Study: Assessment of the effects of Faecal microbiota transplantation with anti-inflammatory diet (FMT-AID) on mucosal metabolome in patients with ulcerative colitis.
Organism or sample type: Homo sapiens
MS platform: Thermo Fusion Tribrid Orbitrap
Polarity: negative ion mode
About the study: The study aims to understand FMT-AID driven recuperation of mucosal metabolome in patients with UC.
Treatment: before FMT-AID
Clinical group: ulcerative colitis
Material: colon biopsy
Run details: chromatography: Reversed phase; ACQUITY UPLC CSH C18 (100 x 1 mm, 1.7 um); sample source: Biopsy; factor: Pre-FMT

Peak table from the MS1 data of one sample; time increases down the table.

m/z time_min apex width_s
323.1615 7.80 7.3e3 7
142.9750 7.80 6.5e3 28
160.0403 7.80 6.0e3 14
138.0195 7.83 6.9e4 12
735.3167 7.83 2.1e4 7
189.0768 7.83 1.9e4 14
164.0352 7.83 1.9e4 20
427.2565 7.83 1.8e4 11
270.0960 7.83 1.7e4 9
799.9365 7.83 1.6e4 7
334.1873 7.83 1.6e4 7
625.3208 7.83 1.6e4 7
196.0251 7.83 1.3e4 12
306.0768 7.83 1.2e4 37
196.9853 7.83 1.2e4 9
357.0893 7.83 9.0e3 18
174.9821 7.83 5.7e3 27
420.2507 7.83 5.1e3 16
217.1082 7.86 2.7e4 14
90.9932 7.86 2.5e4 9
397.2458 7.86 2.1e4 9
157.0869 7.86 2.1e4 39
245.1032 7.86 9.6e3 34
387.2252 7.86 9.1e3 7
458.8619 7.86 7.6e3 44
364.1251 7.89 3.1e4 202
443.2878 7.89 2.2e4 7
241.1083 7.89 1.9e4 20
340.1880 7.89 1.3e4 9
208.0544 7.89 7.5e3 66
184.9504 7.89 5.9e3 9
91.0990 7.89 5.8e3 20
280.9384 7.92 2.2e4 107
130.9288 7.92 1.1e4 151
229.1446 7.92 9.9e3 14
368.8898 7.92 9.6e3 91
254.0495 7.92 9.1e3 36
218.9635 7.92 8.3e3 78
203.0925 7.92 8.2e3 23
582.8809 7.92 7.5e3 20
164.0716 7.92 7.2e3 23
85.0293 7.92 6.8e3 44
240.0807 7.92 6.2e3 12
273.1346 7.92 6.1e3 28
215.1289 7.92 5.3e3 14
714.3112 7.95 3.4e4 7
229.1082 7.95 1.2e4 27
253.9188 7.95 1.2e4 83
458.1938 7.95 1.1e4 9
407.0070 7.95 1.0e4 69
454.2674 7.95 8.3e3 7
270.9710 7.95 8.0e3 25
139.0035 7.95 7.3e3 18
160.0696 7.95 6.7e3 46
213.9638 7.95 6.3e3 20
399.8892 7.95 5.1e3 18
815.9218 7.98 6.1e4 7
166.9985 7.98 2.7e4 206
248.0930 7.98 2.1e4 14
274.1121 7.98 2.0e4 7
254.9391 7.98 1.4e4 117
347.1250 7.98 1.4e4 7
100.9352 7.98 9.5e3 25
252.9035 7.98 6.5e3 18
224.9993 7.98 6.5e3 23
328.8898 7.98 5.0e3 18
127.0763 8.01 4.4e4 18
175.0975 8.01 2.5e4 16
258.0985 8.01 1.7e4 11
515.2836 8.01 1.4e4 7
393.1095 8.01 9.6e3 20
222.9499 8.01 8.5e3 23
311.9346 8.01 8.5e3 28
271.1189 8.01 7.5e3 11
319.1764 8.04 6.9e4 9
316.9481 8.04 6.0e4 170
227.0926 8.04 5.3e4 12
333.1557 8.04 3.2e4 9
168.0302 8.04 3.1e4 18
269.1033 8.04 2.5e4 12
204.9566 8.04 2.0e4 139
239.0538 8.04 2.0e4 14
317.1608 8.04 1.3e4 7
530.1388 8.04 1.3e4 37
462.1918 8.04 1.1e4 11
268.9548 8.04 8.7e3 34
181.0142 8.04 8.7e3 94
438.9791 8.04 7.7e3 43
268.8685 8.04 7.3e3 25
180.8996 8.04 6.2e3 12
214.1085 8.04 5.9e3 14
197.0819 8.07 2.9e4 11
396.8913 8.07 1.0e4 137
431.2300 8.07 1.0e4 7
174.9605 8.07 8.2e3 28
313.0468 8.07 7.8e3 57
130.9469 8.07 6.5e3 36
259.1188 8.07 6.5e3 12
167.0713 8.07 6.3e3 11
288.9366 8.07 6.2e3 14
